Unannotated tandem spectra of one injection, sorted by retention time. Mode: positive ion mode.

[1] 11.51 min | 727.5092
MZ = 115.115,117.096,173.156,174.160,185.138,231.200,233.181,289.242,311.225,313.202,369.266,370.269,371.243,387.271,427.305,429.287,445.312,487.325,503.356,543.385,727.516
intensity = 2,1,6,1,1,2,1,1,1,1,2,1,2,1,1,2,1,1,1,1,100

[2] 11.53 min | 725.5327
MZ = 115.115,117.094,173.157,174.160,175.138,185.137,214.157,231.198,233.178,255.164,289.240,311.222,313.200,369.262,371.244,387.271,427.304,429.285,430.285,445.318,447.290,485.347,487.328,503.354,543.386,561.398,601.431,679.466
intensity = 37,20,100,8,7,11,6,42,13,5,14,15,5,22,21,12,12,28,9,11,5,9,11,8,8,8,5,5

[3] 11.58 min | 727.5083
MZ = 115.115,117.095,173.157,174.160,185.138,214.161,231.199,233.177,289.244,311.220,369.262,371.245,387.277,427.306,429.287,430.291,445.312,485.346,487.322,503.356,543.386,545.365,561.406,601.428,619.430,621.424,727.515
intensity = 2,1,6,1,1,1,2,1,1,1,2,2,1,1,1,1,1,1,1,1,1,1,1,1,1,1,100

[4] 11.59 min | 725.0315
MZ = 115.115,117.094,173.157,174.160,175.140,185.137,231.201,233.180,255.161,289.241,311.222,313.201,347.285,369.264,371.240,387.271,427.302,429.286,445.314,447.296,485.348,487.329,488.333,503.356,543.386,561.392,567.323,621.429
intensity = 39,24,100,13,7,10,39,21,9,14,12,10,10,26,21,15,12,24,15,6,11,16,9,7,15,7,9,6

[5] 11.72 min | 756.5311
MZ = 115.114,117.095,173.156,174.159,231.200,255.155,289.244,311.225,312.219,313.200,369.265,370.265,371.241,372.249,387.275,427.300,429.284,445.319,485.346,487.322,503.358,505.340,543.386,561.396,601.433,679.467,737.509,756.539
intensity = 5,2,10,2,3,1,1,2,1,1,3,1,4,1,2,2,3,2,1,1,1,1,1,1,1,1,1,100

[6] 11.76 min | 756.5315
MZ = 115.113,117.094,173.155,174.161,185.136,214.156,231.198,255.157,289.238,311.222,355.072,369.261,370.258,371.240,387.271,388.275,427.304,429.283,445.314,447.293,485.343,487.324,503.356,543.386,545.368,563.379,679.459,756.536
intensity = 4,2,12,1,2,1,5,1,1,2,1,2,1,4,2,1,1,3,1,1,1,2,1,1,1,1,1,100

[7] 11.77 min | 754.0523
MZ = 115.114,117.093,173.155,174.160,175.135,185.136,214.158,231.198,232.202,233.177,255.159,289.239,311.219,369.261,371.240,387.268,427.305,429.282,445.311,485.346,487.322,503.354,543.384,545.362,601.428,679.466,709.376,711.387
intensity = 32,16,100,7,10,16,5,39,5,13,6,14,12,14,21,12,11,24,8,6,7,5,7,5,8,5,10,8

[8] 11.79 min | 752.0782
MZ = 115.115,117.094,173.156,174.158,175.135,185.138,231.198,232.202,233.177,255.159,289.240,291.219,311.221,347.277,369.263,371.241,387.271,427.304,429.285,430.285,445.318,487.327,543.391,561.394,677.480,709.383,710.378,711.378
intensity = 31,17,100,11,15,10,34,7,18,7,11,6,15,6,14,17,9,8,18,6,9,8,6,6,6,30,13,12

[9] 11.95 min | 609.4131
MZ = 369.215,441.235,479.279,609.422
intensity = 3,4,2,100

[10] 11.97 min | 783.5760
MZ = 115.115,117.096,173.158,174.163,175.139,185.138,214.162,231.199,232.204,233.178,255.162,289.244,311.225,313.205,329.225,347.282,369.265,371.244,387.273,427.313,429.286,430.286,445.312,485.348,487.330,503.362,543.390,561.403
intensity = 22,14,100,13,9,11,7,42,7,14,9,9,9,5,5,5,13,16,10,7,20,6,6,7,6,6,6,6

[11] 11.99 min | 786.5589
MZ = 115.115,117.094,173.157,174.161,185.139,214.158,219.177,231.198,233.181,289.242,305.195,311.226,313.203,369.265,371.246,387.271,427.311,428.313,429.287,430.286,445.320,485.347,487.327,503.359,511.361,543.395,568.429,786.569
intensity = 11,3,38,5,12,6,5,16,5,6,6,6,5,11,7,4,5,4,10,5,4,4,4,4,10,4,14,100

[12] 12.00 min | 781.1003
MZ = 115.116,117.095,173.158,174.160,175.138,185.139,214.163,231.200,232.205,233.178,255.163,289.242,311.225,313.204,347.285,369.266,371.246,387.272,427.309,429.283,445.318,485.349,487.328,488.322,503.361,543.393,601.432,619.442
intensity = 31,18,100,9,12,14,14,41,6,26,6,12,11,5,6,13,19,12,7,17,9,7,9,4,6,5,5,4

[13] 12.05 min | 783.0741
MZ = 115.115,117.095,173.157,174.159,175.137,185.137,214.160,231.200,232.203,233.179,255.160,289.241,291.220,311.222,313.200,347.284,369.264,371.243,387.277,427.308,429.284,430.288,445.310,485.344,487.331,503.357,543.381,545.365
intensity = 34,17,100,11,7,18,6,49,5,16,4,12,8,9,7,8,18,14,8,6,23,5,14,10,10,5,8,5

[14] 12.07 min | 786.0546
MZ = 115.115,117.095,173.155,174.157,185.138,214.152,231.201,233.177,255.162,289.244,311.223,313.203,347.281,369.261,371.246,387.277,427.306,429.280,445.314,485.343,487.325,737.501,786.061
intensity = 10,3,17,3,4,2,10,2,3,4,3,2,2,4,4,3,3,5,3,2,3,2,100

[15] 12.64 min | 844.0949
MZ = 115.114,117.095,173.156,185.140,214.160,231.197,311.222,371.243,429.289,487.325,503.351,543.385,844.102
intensity = 7,5,37,6,7,11,6,6,8,6,6,6,100

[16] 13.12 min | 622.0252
MZ = 393.970,475.996,477.987,540.003,541.014,558.020,622.029
intensity = 6,6,6,15,6,6,100

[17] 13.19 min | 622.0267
MZ = 289.948,331.960,351.959,393.969,413.975,455.988,457.984,475.994,477.994,540.010,541.011,558.021,622.031
intensity = 4,5,3,6,4,5,3,3,10,21,3,3,100

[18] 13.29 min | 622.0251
MZ = 186.967,245.939,267.946,269.941,274.935,287.954,289.945,290.939,291.944,311.948,329.963,331.954,333.953,351.962,352.945,391.971,393.976,413.979,415.970,455.986,457.980,475.994,477.990,478.987,540.008,541.008,558.017,622.029
intensity = 1,1,2,1,2,1,3,1,2,1,1,4,2,3,1,1,5,3,2,4,2,4,7,1,15,3,5,100

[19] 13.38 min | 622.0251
MZ = 186.967,245.941,269.942,274.938,287.951,289.948,290.933,309.951,311.955,329.964,331.956,332.954,333.952,351.963,373.973,393.970,413.978,415.972,455.987,457.987,475.993,477.988,478.989,540.006,541.009,558.016,559.019,622.029
intensity = 1,1,2,1,2,2,2,1,1,1,3,1,1,2,1,4,2,2,4,1,3,7,1,15,2,4,1,100

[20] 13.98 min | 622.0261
MZ = 125.994,186.966,229.929,247.932,267.943,269.941,274.935,287.948,289.947,290.931,329.959,331.955,349.965,351.961,353.956,373.966,393.970,413.974,415.974,455.986,457.977,475.994,477.985,478.988,540.004,541.006,558.015,622.027
intensity = 1,1,1,1,1,1,1,1,2,1,1,2,1,2,1,1,5,2,3,3,1,3,6,1,14,2,4,100

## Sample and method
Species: Xanthomonas retroflexus and Paenibacillus amylolyticus
Mass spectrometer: microTOF LC
Study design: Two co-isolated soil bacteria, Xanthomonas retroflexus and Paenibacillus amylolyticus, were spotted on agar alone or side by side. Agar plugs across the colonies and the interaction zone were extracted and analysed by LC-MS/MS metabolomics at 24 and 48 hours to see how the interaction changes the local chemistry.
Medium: 50% tryptic soy agar
Time: 24 h
Treatment: co-culture interaction zone
Extract: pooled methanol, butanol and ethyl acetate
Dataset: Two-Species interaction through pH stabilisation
